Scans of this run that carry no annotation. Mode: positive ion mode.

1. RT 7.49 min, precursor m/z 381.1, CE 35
mz  rel. int.
99.3  151
104.5  151
121.1  177
127.0  154
214.5  167
273.1  153
303.6  173
312.0  999
313.0  237
330.8  159

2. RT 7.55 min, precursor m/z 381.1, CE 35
mz  rel. int.
90.8  130
104.4  130
104.8  135
120.6  147
172.1  145
184.4  162
187.4  151
244.0  149
312.0  999
313.0  310

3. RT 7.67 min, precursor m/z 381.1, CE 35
mz  rel. int.
156.0  124
156.5  49
201.0  41
219.0  71
219.1  80
291.0  64
312.0  405
312.0  999
313.0  152
313.0  374

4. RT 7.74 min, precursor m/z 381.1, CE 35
mz  rel. int.
156.0  128
156.5  42
201.0  35
219.0  74
219.1  97
291.0  57
312.0  387
312.0  999
313.0  140
313.0  345

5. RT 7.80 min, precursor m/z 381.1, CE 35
mz  rel. int.
142.0  143
153.5  148
194.4  150
199.5  129
243.3  133
312.0  176
312.0  999
313.0  216
316.0  149
352.3  131

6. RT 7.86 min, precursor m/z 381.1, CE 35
mz  rel. int.
124.0  133
148.4  119
164.9  130
170.6  122
173.6  121
312.0  134
312.0  999
313.0  248
313.5  126
319.3  121

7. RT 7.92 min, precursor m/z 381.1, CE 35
mz  rel. int.
90.5  123
100.3  124
129.6  141
145.3  120
147.4  129
227.4  142
266.9  121
312.0  999
313.0  175
336.1  133

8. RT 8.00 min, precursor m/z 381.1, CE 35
mz  rel. int.
104.0  36
156.0  159
156.5  40
219.0  35
219.1  72
291.0  24
312.0  394
312.0  999
313.0  104
313.0  247

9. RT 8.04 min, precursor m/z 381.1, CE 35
mz  rel. int.
118.5  192
142.4  185
156.0  168
158.5  187
176.8  186
210.1  231
312.0  999
313.0  338
321.1  180
372.3  170

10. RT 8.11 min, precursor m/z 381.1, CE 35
mz  rel. int.
91.8  147
96.3  187
96.7  169
121.8  147
136.9  165
165.2  165
258.2  208
312.0  999
313.0  384
356.1  150

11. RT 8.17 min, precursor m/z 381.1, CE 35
mz  rel. int.
104.0  31
156.0  149
156.5  30
201.0  26
219.0  27
219.1  92
312.0  999
313.0  208

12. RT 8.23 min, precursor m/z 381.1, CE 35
mz  rel. int.
103.9  117
130.3  117
138.4  124
165.3  133
221.5  117
268.1  118
312.0  153
312.0  999
313.0  281
327.8  122

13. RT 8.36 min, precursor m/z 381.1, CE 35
mz  rel. int.
156.0  155
156.5  67
201.0  50
219.0  105
219.1  237
291.0  107
312.0  425
312.0  999
313.0  224
313.0  505

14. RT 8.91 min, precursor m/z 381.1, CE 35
mz  rel. int.
99.1  91
112.4  89
149.3  90
206.7  90
219.1  109
223.5  107
301.3  86
312.0  173
312.0  999
313.0  198

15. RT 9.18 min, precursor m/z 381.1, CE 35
mz  rel. int.
194.4  77
219.1  109
223.5  71
265.7  72
286.5  70
312.0  146
312.0  999
313.0  114
327.2  76
337.1  96

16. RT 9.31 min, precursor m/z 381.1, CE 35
mz  rel. int.
111.7  91
144.1  93
156.0  101
166.2  94
166.2  102
207.1  106
219.1  142
312.0  130
312.0  999
313.0  203

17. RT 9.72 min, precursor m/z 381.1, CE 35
mz  rel. int.
113.5  107
115.9  104
157.6  101
185.9  104
188.5  116
278.2  103
280.1  113
286.7  107
312.0  999
313.0  229

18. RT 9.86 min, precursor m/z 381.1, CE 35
mz  rel. int.
99.5  144
143.9  127
165.3  141
219.1  131
282.2  158
285.5  123
312.0  142
312.0  999
313.0  465
338.3  140

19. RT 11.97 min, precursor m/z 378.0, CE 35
mz  rel. int.
136.3  104
149.3  113
269.4  119
287.0  108
292.3  102
308.0  910
309.0  125
309.0  999
310.0  732
329.4  103

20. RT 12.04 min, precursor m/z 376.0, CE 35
mz  rel. int.
102.7  23
154.0  115
308.0  999

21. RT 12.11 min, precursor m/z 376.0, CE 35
mz  rel. int.
154.0  47
308.0  198
308.0  999

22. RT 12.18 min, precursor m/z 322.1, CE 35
mz  rel. int.
96.5  197
176.0  50
193.1  999
233.1  39
233.1  90
304.1  109

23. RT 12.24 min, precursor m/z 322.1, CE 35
mz  rel. int.
96.5  187
176.0  47
193.1  999
233.1  34
233.1  89
304.1  84

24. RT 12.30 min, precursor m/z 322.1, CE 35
mz  rel. int.
96.5  149
176.0  30
193.1  999
233.1  49
304.1  66

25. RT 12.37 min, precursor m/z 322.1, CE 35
mz  rel. int.
96.5  160
176.0  27
193.1  999
233.1  45
304.1  63

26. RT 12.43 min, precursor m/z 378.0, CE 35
mz  rel. int.
103.3  26
154.0  50
154.5  25
155.0  143
308.0  246
309.0  123
310.0  999

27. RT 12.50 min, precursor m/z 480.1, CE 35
mz  rel. int.
166.5  45
261.0  50
315.1  50
333.1  207
333.1  999

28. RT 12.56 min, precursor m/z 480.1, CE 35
mz  rel. int.
166.5  36
261.0  44
315.0  52
333.1  215
333.1  999

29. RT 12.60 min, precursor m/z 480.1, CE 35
mz  rel. int.
166.5  29
166.5  42
261.0  46
315.1  45
333.1  201
333.1  999
462.1  20

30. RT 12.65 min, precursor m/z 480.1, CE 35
mz  rel. int.
166.5  46
261.0  41
315.0  20
315.1  59
333.1  220
333.1  999

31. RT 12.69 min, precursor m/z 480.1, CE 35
mz  rel. int.
166.5  40
261.0  50
315.1  51
333.1  214
333.1  999

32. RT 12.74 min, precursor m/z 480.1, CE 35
mz  rel. int.
166.5  42
261.0  46
315.1  47
333.1  206
333.1  999
462.1  20

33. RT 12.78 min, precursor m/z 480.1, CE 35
mz  rel. int.
166.5  49
261.0  58
315.1  59
333.1  223
333.1  999
334.1  20

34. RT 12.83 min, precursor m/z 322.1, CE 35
mz  rel. int.
96.5  185
176.0  33
193.1  999
233.1  23
233.1  67
304.1  68

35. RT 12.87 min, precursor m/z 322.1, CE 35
mz  rel. int.
96.5  198
176.0  54
193.1  999
233.1  23
233.1  55
304.1  94

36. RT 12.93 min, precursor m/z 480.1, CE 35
mz  rel. int.
166.5  45
261.0  66
315.1  68
333.1  228
333.1  999
440.0  46

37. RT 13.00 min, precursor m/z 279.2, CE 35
mz  rel. int.
78.0  93
114.9  82
144.2  90
148.1  999
152.9  95
205.1  201
233.0  168
237.0  189
239.3  81
274.6  83

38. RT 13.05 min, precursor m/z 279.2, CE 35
mz  rel. int.
68.4  592
86.7  613
131.9  562
148.1  999
158.8  553
181.4  544
192.6  570
223.5  691
248.8  541
263.0  547

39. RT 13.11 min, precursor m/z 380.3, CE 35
mz  rel. int.
124.6  152
156.0  32
249.2  999
312.0  398
313.0  22

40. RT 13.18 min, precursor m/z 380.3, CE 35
mz  rel. int.
114.4  32
124.6  67
128.5  36
156.0  44
230.0  33
249.2  243
249.2  987
312.0  167
312.0  999
313.0  49

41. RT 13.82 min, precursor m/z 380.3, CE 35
mz  rel. int.
124.6  139
249.2  999
312.0  247

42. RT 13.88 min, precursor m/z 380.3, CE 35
mz  rel. int.
124.6  132
156.0  20
249.2  999
312.0  252

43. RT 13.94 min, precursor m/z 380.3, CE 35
mz  rel. int.
162.5  64
174.9  64
193.7  69
249.2  173
249.2  845
310.0  84
311.0  306
312.0  187
312.0  999
330.1  67

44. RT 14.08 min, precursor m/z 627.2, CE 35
mz  rel. int.
166.0  27
184.5  72
249.1  96
369.1  583
423.1  22
480.1  41
498.1  999
538.1  23
609.2  262

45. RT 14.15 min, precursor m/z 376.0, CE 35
mz  rel. int.
154.0  42
308.0  183
308.0  999

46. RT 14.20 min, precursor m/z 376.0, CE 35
mz  rel. int.
154.0  55
308.0  205
308.0  999

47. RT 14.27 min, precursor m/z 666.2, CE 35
mz  rel. int.
176.7  307
201.1  341
207.2  338
292.5  291
347.2  301
459.2  400
469.8  290
536.1  375
536.1  728
649.2  999

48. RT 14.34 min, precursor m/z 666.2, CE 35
mz  rel. int.
274.3  89
327.1  99
365.1  190
459.2  105
459.2  426
485.3  91
517.2  227
631.2  161
649.2  156
649.2  999

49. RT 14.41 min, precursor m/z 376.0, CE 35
mz  rel. int.
154.0  44
308.0  185
308.0  999

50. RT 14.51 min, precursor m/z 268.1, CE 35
mz  rel. int.
61.7  88
70.2  86
81.8  92
83.8  86
91.1  88
94.7  89
136.1  999
151.5  94
168.6  96
187.7  92

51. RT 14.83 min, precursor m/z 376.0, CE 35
mz  rel. int.
154.0  45
308.0  189
308.0  999

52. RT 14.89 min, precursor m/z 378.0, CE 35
mz  rel. int.
102.7  47
103.0  39
154.0  184
154.5  160
155.0  112
308.0  463
308.0  999
309.0  977
310.0  310
310.0  679

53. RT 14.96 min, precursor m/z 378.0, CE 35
mz  rel. int.
90.1  97
115.9  97
191.6  109
194.2  106
259.5  133
308.0  999
309.0  891
310.0  153
310.0  729
320.2  114

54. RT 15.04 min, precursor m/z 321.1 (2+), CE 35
mz  rel. int.
191.6  100
312.6  96
383.1  281
383.1  837
384.1  85
423.1  112
512.1  203
512.1  999
513.2  164
552.1  177

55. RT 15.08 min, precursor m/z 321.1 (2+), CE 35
mz  rel. int.
191.6  94
312.6  87
383.1  309
383.1  999
384.1  102
423.1  113
512.1  181
512.1  864
513.2  125
552.1  148

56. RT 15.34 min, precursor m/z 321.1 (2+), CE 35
mz  rel. int.
191.6  110
312.6  142
383.1  307
383.1  908
384.1  85
423.1  135
512.1  210
512.1  999
513.2  141
552.1  178

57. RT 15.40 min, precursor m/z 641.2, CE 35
mz  rel. int.
170.7  23
191.6  86
256.1  96
383.1  621
423.1  29
494.1  57
512.1  999
552.1  36
623.2  233

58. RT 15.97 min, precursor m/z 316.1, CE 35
mz  rel. int.
115.7  312
120.6  380
125.4  337
152.1  351
222.5  307
237.6  318
238.2  381
251.6  403
272.0  999
284.3  393

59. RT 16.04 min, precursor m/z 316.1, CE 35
mz  rel. int.
102.9  490
107.0  485
141.8  493
172.4  446
178.4  583
187.3  567
215.5  494
224.7  522
272.0  999
277.7  449

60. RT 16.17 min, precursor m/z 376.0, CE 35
mz  rel. int.
154.0  51
308.0  200
308.0  999

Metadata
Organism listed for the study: Lotus japonicus
MS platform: LTQ-FT (Thermo Fisher Scientific)
Run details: organism: Lotus japonicus; tissue: flower; ecotype: B-129
Title: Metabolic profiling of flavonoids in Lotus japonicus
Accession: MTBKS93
